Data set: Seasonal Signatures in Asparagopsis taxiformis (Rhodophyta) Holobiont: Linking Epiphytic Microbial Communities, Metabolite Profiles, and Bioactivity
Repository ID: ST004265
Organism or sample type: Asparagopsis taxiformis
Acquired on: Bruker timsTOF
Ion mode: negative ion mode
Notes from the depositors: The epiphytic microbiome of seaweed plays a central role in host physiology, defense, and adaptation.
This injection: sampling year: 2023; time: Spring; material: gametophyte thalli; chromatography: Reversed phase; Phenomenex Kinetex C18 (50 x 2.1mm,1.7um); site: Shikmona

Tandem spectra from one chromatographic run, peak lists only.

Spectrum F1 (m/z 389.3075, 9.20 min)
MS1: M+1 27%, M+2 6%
Large: 329.2838

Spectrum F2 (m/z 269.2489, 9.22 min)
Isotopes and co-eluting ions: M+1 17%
Large: 177.3607 269.2483

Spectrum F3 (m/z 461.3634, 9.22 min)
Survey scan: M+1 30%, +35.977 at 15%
Large: 443.3508 461.3688
Medium: 444.3567

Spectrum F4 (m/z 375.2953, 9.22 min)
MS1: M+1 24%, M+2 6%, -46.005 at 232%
Large: 281.2507

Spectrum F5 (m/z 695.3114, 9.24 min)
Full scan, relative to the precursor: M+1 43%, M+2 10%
Large: 695.3096
Small: 227.2007

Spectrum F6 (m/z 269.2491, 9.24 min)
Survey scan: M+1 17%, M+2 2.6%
Large: 269.2491

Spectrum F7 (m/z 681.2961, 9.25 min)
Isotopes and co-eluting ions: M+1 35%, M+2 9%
Large: 126.9049 681.2977
Medium: 126.9551
Small: 285.1269

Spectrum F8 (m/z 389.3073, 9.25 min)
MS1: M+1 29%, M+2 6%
Large: 329.2897

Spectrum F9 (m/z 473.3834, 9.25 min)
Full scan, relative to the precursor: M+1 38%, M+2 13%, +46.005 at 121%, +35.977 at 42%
Large: 473.3867
Medium: 387.2760 457.3516

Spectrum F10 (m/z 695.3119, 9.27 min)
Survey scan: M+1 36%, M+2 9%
Large: 695.3112
Small: 126.9067

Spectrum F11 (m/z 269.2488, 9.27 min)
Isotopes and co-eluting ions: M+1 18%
Large: 269.2493

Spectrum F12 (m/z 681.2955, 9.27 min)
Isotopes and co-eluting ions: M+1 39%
Large: 126.9042 681.2946
Small: 281.2500

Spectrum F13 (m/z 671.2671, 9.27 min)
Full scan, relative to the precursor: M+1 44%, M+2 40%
Large: 126.9064
Medium: 671.2741

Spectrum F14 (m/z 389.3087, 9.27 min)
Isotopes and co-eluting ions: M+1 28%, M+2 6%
Large: 329.2887 330.2921

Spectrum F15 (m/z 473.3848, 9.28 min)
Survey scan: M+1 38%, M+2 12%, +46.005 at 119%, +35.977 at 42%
Large: 473.3879
Medium: 219.0906 457.3530

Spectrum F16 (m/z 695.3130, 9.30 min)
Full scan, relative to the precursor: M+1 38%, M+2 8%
Large: 695.3123
Medium: 126.9059
Small: 374.2911

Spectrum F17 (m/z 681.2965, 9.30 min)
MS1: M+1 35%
Large: 126.9046 681.2993

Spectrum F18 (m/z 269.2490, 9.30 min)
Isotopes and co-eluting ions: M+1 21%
Large: 269.2480

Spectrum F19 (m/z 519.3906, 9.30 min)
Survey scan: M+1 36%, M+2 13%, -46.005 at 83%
Large: 473.3867

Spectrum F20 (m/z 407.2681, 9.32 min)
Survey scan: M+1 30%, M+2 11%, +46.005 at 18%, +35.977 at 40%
Large: 389.2556
Medium: 390.2582 407.2669
Small: 126.9055 391.2544

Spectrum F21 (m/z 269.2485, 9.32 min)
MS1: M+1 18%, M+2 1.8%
Large: 269.2483

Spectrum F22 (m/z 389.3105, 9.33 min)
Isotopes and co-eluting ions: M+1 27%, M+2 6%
Large: 329.2881

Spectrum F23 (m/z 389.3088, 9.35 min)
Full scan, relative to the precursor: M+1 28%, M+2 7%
Large: 329.2868

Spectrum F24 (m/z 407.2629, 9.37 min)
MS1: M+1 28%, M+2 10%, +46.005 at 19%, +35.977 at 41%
Large: 389.2550 407.2658
Medium: 390.2587

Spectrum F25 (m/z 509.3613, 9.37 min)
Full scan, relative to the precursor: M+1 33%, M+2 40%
Large: 126.9038 172.9582 493.0414

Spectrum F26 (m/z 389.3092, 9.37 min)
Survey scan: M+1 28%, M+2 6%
Large: 329.2845

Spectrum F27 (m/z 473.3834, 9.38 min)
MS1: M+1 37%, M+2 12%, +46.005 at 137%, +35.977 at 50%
Large: 473.3807
Medium: 219.0906

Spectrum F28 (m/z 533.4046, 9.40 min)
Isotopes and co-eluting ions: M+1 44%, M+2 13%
Large: 473.3838
Medium: 126.9049 474.3861
Small: 388.2843 475.3882

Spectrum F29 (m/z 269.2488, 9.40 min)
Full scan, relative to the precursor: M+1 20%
Large: 269.2487
Small: 182.6399

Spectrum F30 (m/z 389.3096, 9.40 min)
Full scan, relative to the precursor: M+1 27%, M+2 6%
Large: 329.2884

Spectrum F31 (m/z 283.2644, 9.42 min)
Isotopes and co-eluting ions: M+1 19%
Large: 283.2650
Small: 282.2463

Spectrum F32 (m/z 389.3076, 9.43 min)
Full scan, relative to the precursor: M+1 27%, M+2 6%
Large: 329.2852

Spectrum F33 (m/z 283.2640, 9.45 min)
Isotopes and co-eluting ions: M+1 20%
Large: 283.2640
Medium: 282.2503

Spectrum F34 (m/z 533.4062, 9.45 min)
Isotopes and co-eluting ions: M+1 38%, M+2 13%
Large: 473.3849
Medium: 126.9058 474.3883
Small: 475.3865

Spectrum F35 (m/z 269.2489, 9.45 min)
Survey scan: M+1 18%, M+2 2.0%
Large: 269.2480
Small: 269.2720

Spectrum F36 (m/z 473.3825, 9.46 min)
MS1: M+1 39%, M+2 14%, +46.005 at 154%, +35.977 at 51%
Large: 473.3853
Medium: 387.2780
Small: 388.2762 389.2589

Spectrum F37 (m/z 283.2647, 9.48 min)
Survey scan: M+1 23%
Large: 283.2631
Medium: 282.2475 282.2548

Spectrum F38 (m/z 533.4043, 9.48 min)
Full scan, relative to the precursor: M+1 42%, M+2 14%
Large: 473.3844
Medium: 474.3865 475.3842
Small: 126.9049

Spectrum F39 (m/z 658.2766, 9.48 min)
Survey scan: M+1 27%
Large: 126.9051
Medium: 116.9267 437.2513

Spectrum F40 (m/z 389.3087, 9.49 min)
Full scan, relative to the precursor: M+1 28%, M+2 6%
Large: 329.2877
